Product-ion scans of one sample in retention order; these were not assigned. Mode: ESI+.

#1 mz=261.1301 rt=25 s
mz, Height
69.0375, 5
84.0140, 45
84.0505, 26
84.9986, 24
86.0665, 100
87.0680, 5
102.0268, 8
118.9900, 52
130.0252, 44
131.0301, 5
144.0780, 7
148.0380, 24
200.1096, 15
228.1080, 6

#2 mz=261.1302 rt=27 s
mz, Height
70.0338, 9
84.0142, 57
84.0508, 32
84.9980, 53
86.0666, 100
102.0267, 19
118.9899, 29
127.0251, 8
130.0247, 54
130.0615, 10
144.0786, 33
148.0384, 31
196.0783, 7
200.1083, 15

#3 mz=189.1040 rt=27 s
mz, Height
69.0402, 10
72.0486, 7
84.0504, 16
85.0549, 5
86.0305, 10
86.0663, 100
87.0697, 5
95.0180, 6
100.0482, 7
122.0699, 7
124.0861, 10
128.0471, 8
142.0623, 6
142.0997, 45

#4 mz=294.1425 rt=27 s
mz, Height
84.0510, 14
86.0666, 13
128.0827, 16
134.0354, 10
143.0346, 11
147.0209, 28
161.0462, 20
162.0327, 29
166.0515, 11
212.1100, 32
230.1218, 100
231.1251, 12
258.1188, 43
276.1311, 28

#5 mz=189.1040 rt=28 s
mz, Height
72.0486, 12
82.0343, 7
84.0503, 27
86.0306, 18
86.0664, 100
95.0308, 7
100.0465, 10
110.9807, 7
120.0528, 7
124.0863, 11
128.0446, 12
142.0989, 60
142.1374, 7
144.1145, 7

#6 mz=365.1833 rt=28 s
mz, Height
86.0664, 18
110.0444, 14
164.0851, 56
168.0444, 18
194.0981, 14
196.1150, 20
203.1202, 13
212.1106, 39
216.0686, 13
230.1223, 100
281.1367, 89
282.1401, 13
311.1484, 18
329.1593, 29

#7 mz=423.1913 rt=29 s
mz, Height
86.0664, 11
148.0369, 9
164.0854, 43
194.0977, 11
196.1142, 18
212.1117, 21
226.0541, 13
230.1228, 61
231.1246, 9
261.1301, 11
339.1443, 100
340.1486, 16
369.1570, 16
387.1678, 28

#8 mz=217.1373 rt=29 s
mz, Height
70.0333, 16
72.0489, 100
73.0534, 3
84.0497, 3
108.0165, 5
116.0440, 25
117.0460, 2
118.0588, 4
126.0293, 3
130.0410, 5
132.0202, 2
154.0279, 4
156.0212, 4
158.0393, 3

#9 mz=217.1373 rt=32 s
mz, Height
70.0331, 27
72.0490, 100
86.0668, 63
115.0280, 9
116.0440, 59
128.0245, 22
130.0403, 58
132.0211, 17
132.0785, 12
146.0377, 12
156.0213, 42
158.0394, 25
173.1075, 10
174.0344, 32

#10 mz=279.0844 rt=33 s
mz, Height
128.0240, 6
130.0401, 43
132.0192, 14
146.0366, 51
148.0166, 6
156.0220, 30
157.0535, 13
158.0378, 100
159.0413, 8
173.0500, 70
174.0346, 59
175.0395, 6
175.0645, 7
202.0312, 39

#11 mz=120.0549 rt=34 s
mz, Height
77.0078, 51
78.0108, 12
80.0187, 7
91.0247, 52
92.0300, 4
95.0213, 28
96.0242, 5
102.0166, 11
103.0264, 100
104.0300, 12
105.0169, 38
106.0222, 3
118.0407, 11
120.0549, 16

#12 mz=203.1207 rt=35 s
mz, Height
69.0374, 9
70.0345, 5
84.0141, 5
84.0502, 7
86.0664, 100
98.0688, 6
120.0544, 6
128.0242, 14
129.0201, 6
130.0388, 6
132.0765, 24
156.0218, 26
158.0947, 6
174.0343, 14

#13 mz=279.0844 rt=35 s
mz, Height
130.0402, 51
131.0428, 6
132.0201, 21
146.0366, 49
148.0171, 6
156.0216, 29
157.0534, 18
158.0379, 100
159.0422, 12
173.0498, 77
174.0344, 67
175.0381, 9
175.0672, 7
202.0317, 45

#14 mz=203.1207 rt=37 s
mz, Height
70.0336, 9
82.0342, 7
84.0141, 9
84.0508, 7
86.0666, 100
95.0209, 20
130.0241, 7
132.0778, 28
138.1019, 7
142.0627, 7
156.0221, 10
156.1163, 29
157.1155, 7
174.0340, 8

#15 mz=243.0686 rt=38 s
mz, Height
83.0311, 18
84.0146, 42
86.0670, 39
87.0259, 12
95.0207, 12
109.9972, 48
113.0803, 28
127.0502, 9
141.0787, 100
148.0144, 9
166.0645, 55
187.0880, 9
212.0738, 9
243.0669, 15

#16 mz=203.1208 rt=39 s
mz, Height
69.0404, 4
72.0489, 11
84.0143, 4
84.0505, 6
86.0660, 100
87.0702, 5
95.0209, 8
96.0245, 3
127.0543, 4
130.0371, 3
132.0777, 27
138.1037, 6
156.1162, 32
157.1177, 5

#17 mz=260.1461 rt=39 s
mz, Height
83.0295, 38
84.0141, 100
85.0154, 5
86.0662, 75
102.0263, 6
129.0411, 11
132.0767, 47
152.0879, 5
171.0430, 10
196.1257, 19
197.1101, 48
198.1113, 6
242.1347, 43
243.1378, 5

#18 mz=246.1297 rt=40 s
mz, Height
86.0665, 38
87.0250, 10
97.9950, 16
109.9968, 54
113.0810, 52
124.0135, 12
132.0772, 6
141.0785, 100
155.0941, 7
156.0793, 7
166.0648, 44
187.0897, 11
201.1064, 6
212.0746, 6

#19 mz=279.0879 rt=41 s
mz, Height
74.9587, 3
84.0147, 20
87.0147, 7
90.0082, 3
90.9918, 10
105.0090, 2
130.0246, 4
133.0071, 100
134.0104, 5
135.0047, 5
136.0512, 3
141.0778, 2
150.0348, 2

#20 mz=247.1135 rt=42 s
mz, Height
69.9969, 10
86.0666, 82
88.0092, 28
97.9952, 8
109.9966, 40
113.0801, 40
124.0144, 13
132.0773, 37
141.0783, 100
156.0790, 16
166.0641, 37
187.0879, 10
201.1038, 21
212.0720, 6

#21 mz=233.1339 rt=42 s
mz, Height
74.0287, 35
84.9985, 100
86.0011, 7
86.0669, 31
91.0235, 3
99.0155, 3
110.0437, 3
120.0537, 5
132.0769, 12
142.0975, 6
144.0791, 10
173.0591, 9
187.1263, 4
189.1143, 6

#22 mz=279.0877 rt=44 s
mz, Height
74.9584, 3
84.0143, 27
87.0142, 8
90.0073, 3
90.9916, 9
91.0240, 3
113.0814, 4
133.0071, 100
134.0098, 4
135.0030, 3
136.0514, 12
141.0783, 11
169.1123, 9
215.1216, 9

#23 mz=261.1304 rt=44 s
mz, Height
84.0141, 100
84.0513, 4
84.9984, 4
86.0665, 60
87.0700, 4
102.0267, 25
132.0768, 59
133.0816, 3
144.0404, 4
152.0865, 3
162.0532, 2
197.1093, 32
198.1130, 3
243.1182, 4

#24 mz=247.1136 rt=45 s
mz, Height
69.9965, 8
86.0663, 100
88.0101, 50
97.9938, 7
109.9969, 50
113.0805, 41
124.0152, 11
132.0781, 29
141.0780, 94
142.0825, 7
156.0795, 17
166.0662, 33
184.0771, 9
201.1048, 9

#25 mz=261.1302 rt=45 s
mz, Height
84.0144, 100
85.0162, 5
86.0668, 65
87.0698, 4
102.0267, 26
113.0441, 3
129.0413, 6
132.0771, 46
141.0435, 5
144.0429, 4
152.0844, 5
197.1091, 38
198.1122, 3
243.1198, 7

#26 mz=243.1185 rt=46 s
mz, Height
84.0148, 94
84.0512, 22
86.0665, 100
88.0099, 15
96.0146, 13
110.0448, 30
113.0837, 12
124.0457, 11
129.0759, 8
132.0782, 26
136.0184, 8
141.0814, 25
160.9909, 7
197.1091, 21

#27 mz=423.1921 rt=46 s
mz, Height
132.0769, 37
162.0327, 47
164.0854, 39
192.0468, 68
197.1095, 63
210.0945, 54
243.1183, 78
246.0799, 28
275.1249, 25
321.1340, 77
339.1449, 100
351.1464, 35
369.1621, 27
387.1683, 36

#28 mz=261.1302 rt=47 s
mz, Height
84.0143, 100
84.0508, 5
85.0164, 4
86.0667, 70
102.0268, 28
113.0437, 3
116.0424, 3
129.0415, 3
129.0772, 3
132.0772, 53
133.0784, 3
141.0424, 5
197.1095, 25
243.1185, 7

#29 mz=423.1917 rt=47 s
mz, Height
96.9992, 24
132.0773, 31
162.0337, 27
164.0862, 37
180.0447, 25
192.0469, 52
197.1108, 43
210.0947, 46
243.1185, 60
275.1241, 23
321.1339, 68
339.1442, 100
351.1454, 25
369.1569, 26

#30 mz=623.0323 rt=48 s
mz, Height
289.9280, 4
291.9261, 4
331.9420, 8
351.9520, 6
393.9626, 14
413.9708, 8
415.9649, 11
455.9806, 13
475.9893, 19
477.9846, 31
540.0037, 78
541.0062, 6
558.0151, 28
623.0322, 100

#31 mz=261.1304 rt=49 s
mz, Height
84.0141, 100
84.0504, 18
85.0158, 9
86.0667, 68
87.0702, 6
102.0268, 20
112.0492, 7
116.0427, 9
129.0803, 6
130.0390, 7
132.0773, 36
152.0848, 6
171.0422, 7
197.1095, 31

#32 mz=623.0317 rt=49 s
mz, Height
289.9310, 4
331.9432, 8
351.9501, 6
393.9626, 16
413.9715, 12
415.9670, 8
455.9838, 15
457.9763, 5
475.9902, 18
477.9862, 28
540.0043, 84
541.0064, 9
558.0170, 23
623.0320, 100

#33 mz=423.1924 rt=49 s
mz, Height
86.0663, 21
132.0788, 26
162.0335, 38
164.0844, 25
192.0463, 39
197.1100, 27
210.0579, 27
210.0942, 44
243.1182, 46
253.1048, 23
321.1341, 54
339.1468, 100
369.1561, 22
387.1679, 22

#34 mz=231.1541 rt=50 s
mz, Height
69.0375, 9
70.0329, 45
71.0373, 3
72.0488, 4
84.0500, 2
84.9992, 3
86.0667, 100
87.0698, 4
116.0443, 29
229.1398, 3

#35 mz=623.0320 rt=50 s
mz, Height
289.9307, 7
331.9434, 9
351.9514, 5
393.9608, 19
413.9702, 12
415.9666, 10
455.9816, 16
457.9771, 6
475.9900, 17
477.9856, 32
540.0042, 89
541.0069, 8
558.0142, 26
623.0309, 100

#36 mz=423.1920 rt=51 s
mz, Height
162.0341, 41
164.0846, 30
192.0458, 33
197.1100, 34
210.0951, 35
243.1183, 41
246.0831, 26
253.1032, 22
258.1190, 27
275.1245, 19
321.1342, 53
339.1451, 100
340.1497, 23
387.1662, 19

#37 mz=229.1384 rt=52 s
mz, Height
69.0373, 6
70.0330, 100
71.0358, 2
72.0491, 3
84.0497, 2
86.0667, 54
112.0228, 3
116.0445, 66
117.0477, 3
129.0753, 3
211.0696, 2
227.1060, 3
229.1383, 5

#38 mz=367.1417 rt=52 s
mz, Height
130.0404, 28
132.0558, 15
144.0569, 33
146.0368, 75
156.0583, 39
168.0601, 18
170.0388, 12
183.0698, 14
188.0514, 100
218.0495, 13
229.0812, 32
258.0979, 17
276.1090, 16
332.1022, 26

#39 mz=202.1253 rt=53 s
mz, Height
115.0284, 16
117.0330, 15
118.0388, 100
118.9904, 13
130.0407, 15
132.0564, 26
140.0831, 12
142.0413, 20
143.0492, 38
144.0568, 35
146.0367, 100
159.0686, 14
170.0380, 15
188.0506, 13

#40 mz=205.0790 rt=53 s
mz, Height
91.0252, 7
115.0279, 19
117.0324, 12
118.0388, 100
130.0403, 16
132.0561, 26
142.0414, 24
143.0494, 41
144.0569, 40
146.0367, 96
147.0394, 7
159.0695, 16
170.0388, 18
188.0512, 16

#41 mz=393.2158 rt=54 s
mz, Height
150.0680, 14
164.0856, 54
188.0515, 22
194.0983, 15
196.1138, 18
198.0941, 21
212.1102, 33
216.1054, 41
230.1221, 89
231.1527, 14
309.1695, 100
310.1718, 20
339.1811, 23
357.1927, 43

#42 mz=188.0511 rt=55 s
mz, Height
91.0249, 23
115.0277, 39
116.0326, 8
117.0320, 18
118.0390, 100
119.0420, 6
142.0417, 26
143.0493, 70
144.0561, 25
145.0614, 3
146.0367, 29
147.0400, 3
155.0376, 6
170.0391, 10

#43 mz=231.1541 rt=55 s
mz, Height
69.0375, 5
70.0325, 15
72.0488, 77
84.0135, 3
86.0665, 100
87.0691, 4
116.0444, 42
118.0594, 5
132.0769, 8

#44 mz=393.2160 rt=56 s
mz, Height
150.0684, 35
164.0851, 33
180.0817, 16
182.0977, 26
188.0511, 25
198.0937, 30
212.1109, 22
216.1059, 80
230.1227, 59
231.1538, 14
309.1693, 100
310.1737, 14
339.1808, 19
357.1919, 41

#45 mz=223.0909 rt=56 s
mz, Height
103.0265, 8
107.0320, 22
108.0408, 51
109.0439, 4
120.0547, 100
121.0584, 6
159.0584, 5
166.0648, 7
169.0415, 6
170.0480, 4
185.0626, 57
186.0690, 69
187.0728, 10
221.0418, 12

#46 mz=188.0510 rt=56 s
mz, Height
91.0250, 22
115.0277, 36
116.0334, 6
117.0320, 18
118.0390, 100
119.0413, 5
128.0245, 3
142.0415, 23
143.0494, 69
144.0562, 22
145.0593, 3
146.0365, 29
155.0376, 5
170.0394, 11

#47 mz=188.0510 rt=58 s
mz, Height
91.0244, 15
115.0281, 47
116.0336, 8
117.0310, 30
118.0391, 100
119.0424, 8
127.0273, 3
142.0420, 30
143.0487, 81
144.0558, 26
146.0371, 30
147.0413, 6
155.0387, 5
170.0386, 14

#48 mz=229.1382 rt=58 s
mz, Height
69.0369, 4
70.0338, 29
72.0500, 8
86.0668, 61
87.0720, 5
98.0332, 3
116.0441, 100
117.0460, 2
122.9908, 2
136.9684, 3

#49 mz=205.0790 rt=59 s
mz, Height
115.0271, 21
117.0320, 15
118.0389, 100
119.0427, 4
130.0403, 24
132.0565, 25
142.0415, 19
143.0488, 49
144.0573, 39
146.0369, 62
155.0367, 5
159.0694, 14
170.0392, 21
188.0517, 13

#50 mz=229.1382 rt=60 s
mz, Height
70.0329, 27
72.0472, 3
86.0668, 46
87.0695, 3
116.0442, 100

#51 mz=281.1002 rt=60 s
mz, Height
88.0087, 5
91.0255, 10
103.0257, 10
107.0218, 5
120.0546, 100
130.0405, 6
131.0237, 4
144.0572, 5
157.0421, 4
166.0645, 19
172.0558, 7
175.0658, 23
182.0405, 5
200.0514, 19

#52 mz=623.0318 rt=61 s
mz, Height
289.9317, 4
331.9433, 8
351.9520, 6
373.9573, 4
393.9621, 18
413.9697, 10
415.9658, 9
455.9830, 11
475.9891, 19
477.9846, 29
540.0042, 74
541.0042, 10
558.0161, 28
623.0316, 100

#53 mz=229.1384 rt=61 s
mz, Height
70.0328, 40
86.0670, 56
87.0695, 2
107.0227, 3
110.0437, 2
116.0447, 100
117.0455, 6
182.0736, 2

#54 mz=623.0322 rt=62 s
mz, Height
269.9219, 6
289.9297, 6
331.9442, 9
351.9520, 7
393.9646, 19
413.9716, 11
415.9673, 10
455.9809, 16
475.9909, 14
477.9859, 24
540.0043, 79
541.0050, 9
558.0156, 27
623.0313, 100

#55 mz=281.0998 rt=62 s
mz, Height
88.0098, 8
91.0248, 11
103.0260, 7
110.0460, 5
120.0545, 100
121.0573, 4
130.0404, 10
131.0243, 5
166.0649, 10
167.0656, 5
175.0665, 17
182.0388, 10
200.0517, 14
221.0726, 6

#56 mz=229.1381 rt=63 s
mz, Height
69.0374, 3
70.0330, 36
71.0347, 3
84.0511, 3
86.0665, 45
109.0350, 3
116.0439, 100
117.0478, 4
183.0721, 2

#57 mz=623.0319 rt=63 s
mz, Height
289.9308, 5
331.9451, 9
351.9515, 7
393.9630, 19
413.9716, 11
415.9655, 13
455.9827, 11
457.9764, 5
475.9899, 16
477.9850, 28
540.0032, 82
541.0055, 8
558.0153, 27
623.0320, 100

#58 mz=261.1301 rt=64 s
mz, Height
69.0376, 8
84.0146, 59
86.0664, 100
105.0411, 7
130.0259, 23
132.0579, 8
132.0758, 14
135.0221, 9
142.0249, 26
152.0849, 16
169.0636, 9
198.0943, 27
202.1248, 26
244.1008, 11

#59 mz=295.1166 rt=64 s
mz, Height
84.0147, 24
86.0663, 4
102.0264, 8
120.0549, 100
121.0582, 7
131.0247, 3
136.0374, 45
149.0364, 4
166.0640, 29
167.0693, 3
186.0722, 8
231.0962, 12
277.1060, 3

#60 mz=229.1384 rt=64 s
mz, Height
70.0336, 21
84.9306, 2
86.0670, 28
112.0239, 4
116.0440, 100
117.0482, 3
142.9921, 3
227.1113, 2

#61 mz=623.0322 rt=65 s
mz, Height
269.9253, 5
289.9258, 5
331.9436, 9
351.9502, 6
393.9631, 15
413.9719, 9
415.9640, 11
455.9839, 12
475.9863, 17
477.9846, 29
540.0046, 78
541.0049, 6
558.0143, 24
623.0321, 100

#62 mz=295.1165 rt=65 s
mz, Height
84.0140, 19
102.0275, 7
120.0549, 100
121.0587, 8
131.0259, 5
136.0389, 12
137.0409, 2
149.0390, 4
166.0648, 29
167.0690, 2
186.0693, 6
231.0967, 7

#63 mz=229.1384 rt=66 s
mz, Height
70.0333, 29
84.0461, 3
86.0666, 50
105.0437, 3
109.0384, 4
110.0425, 4
112.0240, 6
116.0443, 100
118.9204, 3
147.0194, 3
200.9902, 5

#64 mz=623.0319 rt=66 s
mz, Height
289.9292, 4
331.9435, 9
351.9487, 7
393.9620, 14
413.9707, 12
415.9668, 10
455.9808, 14
457.9809, 5
475.9919, 17
477.9849, 30
540.0042, 81
541.0085, 7
558.0161, 23
623.0309, 100

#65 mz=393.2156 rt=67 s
mz, Height
150.0694, 25
164.0860, 32
182.0991, 9
196.1165, 9
198.0960, 10
212.1109, 18
216.1059, 15
230.1227, 100
263.1633, 11
307.1525, 15
309.1692, 60
355.1777, 16
357.1945, 13
373.1900, 8

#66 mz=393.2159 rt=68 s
mz, Height
116.0433, 13
130.9766, 11
150.0683, 16
164.0840, 37
194.0987, 12
212.1091, 37
230.1222, 100
231.1253, 20
263.1614, 12
307.1546, 30
309.1688, 76
310.1753, 16
355.1770, 23
357.1908, 19

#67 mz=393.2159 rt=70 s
mz, Height
130.9763, 10
150.0685, 12
164.0862, 28
196.1157, 8
212.1115, 26
216.1063, 10
230.1229, 100
231.1247, 16
242.0867, 9
307.1533, 26
309.1682, 52
355.1763, 18
357.1935, 10
373.1853, 9

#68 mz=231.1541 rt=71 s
mz, Height
70.0323, 20
72.0491, 100
73.0519, 6
84.9283, 7
86.0665, 40
98.0339, 3
98.9567, 3
105.0422, 5
116.0443, 48
121.0018, 5
132.0752, 4
141.0018, 4
149.0356, 3
173.1156, 3

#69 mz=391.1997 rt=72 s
mz, Height
86.0663, 8
128.0819, 8
164.0861, 23
176.9665, 8
194.9775, 8
212.1115, 28
229.1383, 9
230.1220, 100
231.1235, 14
307.1545, 28
309.1691, 37
337.1674, 9
339.1801, 8
355.1770, 31

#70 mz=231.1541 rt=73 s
mz, Height
69.0389, 2
70.0326, 7
72.0490, 100
84.9293, 5
86.0660, 26
114.9807, 2
116.0443, 14
132.0775, 10
139.0156, 3

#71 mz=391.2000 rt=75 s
mz, Height
86.0670, 10
116.0439, 10
130.9786, 10
164.0856, 18
194.0961, 9
212.1110, 12
216.1078, 8
229.1370, 7
230.1217, 100
231.1263, 16
307.1536, 32
309.1691, 25
355.1770, 30
373.1877, 7

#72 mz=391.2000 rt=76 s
mz, Height
116.0444, 13
150.0687, 17
164.0864, 17
194.0979, 9
198.0944, 9
212.1097, 22
216.1062, 27
230.1228, 100
231.1263, 15
307.1537, 42
309.1706, 27
355.1779, 27
357.1927, 10
373.1900, 9

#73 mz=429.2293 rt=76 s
mz, Height
70.0331, 9
72.0479, 6
86.0677, 6
102.0258, 7
147.0567, 5
175.0134, 12
201.1044, 100
202.1083, 16
209.0709, 6
229.1034, 6
245.0900, 8
248.1115, 6
263.1055, 11
275.1189, 11

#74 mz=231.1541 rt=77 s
mz, Height
70.0332, 8
72.0488, 100
73.0524, 5
84.0495, 5
84.9293, 3
86.0656, 26
91.0254, 4
116.0445, 24
122.9866, 3
130.9753, 3
132.0775, 11
136.9656, 3
181.0732, 2

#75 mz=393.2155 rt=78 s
mz, Height
150.0674, 34
164.0862, 22
182.0975, 17
198.0932, 32
210.0952, 20
212.1096, 33
216.1054, 74
230.1222, 100
231.1265, 16
307.1523, 35
309.1691, 71
339.1811, 30
355.1763, 33
357.1911, 30

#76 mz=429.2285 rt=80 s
mz, Height
70.0331, 21
104.0410, 6
154.0276, 6
181.0791, 7
201.1054, 100
202.1124, 16
209.0711, 7
215.0898, 6
215.1211, 7
216.0824, 6
229.0992, 11
328.1004, 6
345.1300, 6
391.1690, 7

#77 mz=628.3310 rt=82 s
mz, Height
70.0345, 6
147.0528, 7
169.1115, 52
197.1080, 22
198.1111, 6
245.0615, 8
262.0890, 61
312.1432, 38
313.1467, 13
315.0823, 7
458.2182, 100
459.2240, 25
460.2223, 6
625.0259, 10

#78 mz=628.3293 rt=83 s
mz, Height
143.0947, 8
147.0554, 9
169.1119, 33
170.1155, 8
197.1097, 27
245.0632, 10
262.0885, 36
263.0916, 8
312.1414, 32
315.0836, 12
340.1782, 9
458.2188, 100
459.2267, 18
625.0367, 8

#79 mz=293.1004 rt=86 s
mz, Height
120.0553, 7
145.0526, 5
146.0356, 40
156.0213, 60
157.0534, 6
173.0504, 100
174.0349, 7
174.0554, 6
188.0510, 42
188.0883, 5
201.0217, 6
201.0445, 9
216.0479, 55
233.0733, 8

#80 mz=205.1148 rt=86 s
mz, Height
91.0244, 11
99.0613, 8
106.0373, 8
117.0313, 15
118.0387, 23
131.0594, 9
133.0523, 11
145.0526, 28
156.0202, 7
160.0902, 46
161.0938, 7
187.1041, 100
188.1057, 12
205.1145, 42

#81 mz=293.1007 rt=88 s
mz, Height
120.0552, 40
132.0186, 12
145.0529, 11
146.0364, 32
148.0155, 7
156.0223, 56
157.0268, 11
173.0495, 100
174.0531, 9
186.0701, 8
188.0513, 72
201.0241, 8
201.0472, 14
216.0485, 47

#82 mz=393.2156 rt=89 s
mz, Height
150.0680, 58
164.0853, 20
180.0824, 18
182.0982, 16
198.0943, 31
210.0965, 16
212.1100, 27
216.1066, 94
230.1222, 100
307.1538, 32
309.1703, 91
310.1725, 15
339.1803, 22
355.1783, 23

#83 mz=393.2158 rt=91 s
mz, Height
150.0688, 47
164.0862, 16
180.0825, 15
198.0933, 17
212.1111, 23
216.1057, 61
230.1220, 100
231.1273, 12
307.1530, 32
309.1685, 88
310.1714, 13
339.1805, 17
355.1774, 23
357.1917, 14

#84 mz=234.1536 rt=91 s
mz, Height
79.0243, 3
93.0410, 3
95.0568, 33
96.0578, 3
97.0357, 3
97.0730, 12
112.0844, 14
122.0696, 13
123.0554, 11
140.0835, 100
141.0880, 9
156.0208, 4
158.0948, 77
159.0990, 7

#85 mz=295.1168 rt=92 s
mz, Height
84.0145, 26
103.0260, 11
120.0548, 100
136.0512, 9
146.0380, 15
156.0215, 18
166.0642, 17
173.0493, 24
186.0718, 18
188.0498, 24
189.0529, 9
201.0464, 7
216.0481, 9
232.0800, 17

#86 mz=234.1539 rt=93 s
mz, Height
79.0228, 4
81.0386, 6
94.0365, 4
95.0557, 27
96.0514, 3
97.0716, 13
112.0851, 18
122.0699, 11
123.0540, 15
140.0830, 100
141.0678, 4
141.0859, 8
158.0947, 72
159.0964, 5

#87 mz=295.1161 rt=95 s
mz, Height
84.0144, 23
103.0283, 10
120.0545, 100
121.0565, 10
130.0425, 8
131.0256, 7
136.0506, 10
146.0380, 9
166.0659, 17
173.0510, 11
186.0716, 18
188.0513, 10
189.0516, 9
232.0825, 6

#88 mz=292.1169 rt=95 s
mz, Height
84.0146, 12
95.0556, 7
120.0547, 31
130.0401, 5
136.0521, 6
144.0560, 10
146.0371, 41
147.0201, 6
147.0400, 8
159.0696, 20
170.0375, 10
188.0513, 100
189.0519, 7
205.0775, 6

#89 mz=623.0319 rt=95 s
mz, Height
289.9312, 6
331.9434, 11
351.9494, 7
393.9622, 21
413.9710, 11
415.9679, 15
455.9833, 16
457.9779, 6
475.9882, 23
477.9860, 33
540.0034, 87
541.0062, 11
558.0153, 26
623.0312, 100

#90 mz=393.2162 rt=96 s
mz, Height
120.0564, 11
150.0686, 28
164.0851, 15
182.0985, 9
194.1007, 9
198.0945, 13
210.0942, 9
212.1099, 22
216.1045, 33
230.1225, 100
231.1281, 10
307.1558, 33
309.1697, 51
355.1759, 28

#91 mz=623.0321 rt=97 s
mz, Height
289.9305, 6
331.9429, 11
351.9495, 9
393.9625, 22
413.9699, 9
415.9666, 13
455.9846, 17
457.9787, 5
475.9890, 22
477.9842, 31
540.0040, 93
541.0078, 12
558.0143, 30
623.0319, 100

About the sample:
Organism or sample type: Cortinarius anomalus
Acquired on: impact HD
Study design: Wild mushroom fruiting bodies collected at a regional mushroom festival were profiled by untargeted LC-MS/MS to catalogue their metabolites. Samples are many different species with no treatment groups; blanks and QC runs are included.
Setting: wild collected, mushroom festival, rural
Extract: methanol
Material: mushroom fruiting body tissue
Dataset: Mount Pisgah Mushrooms 2019 Samples
MassIVE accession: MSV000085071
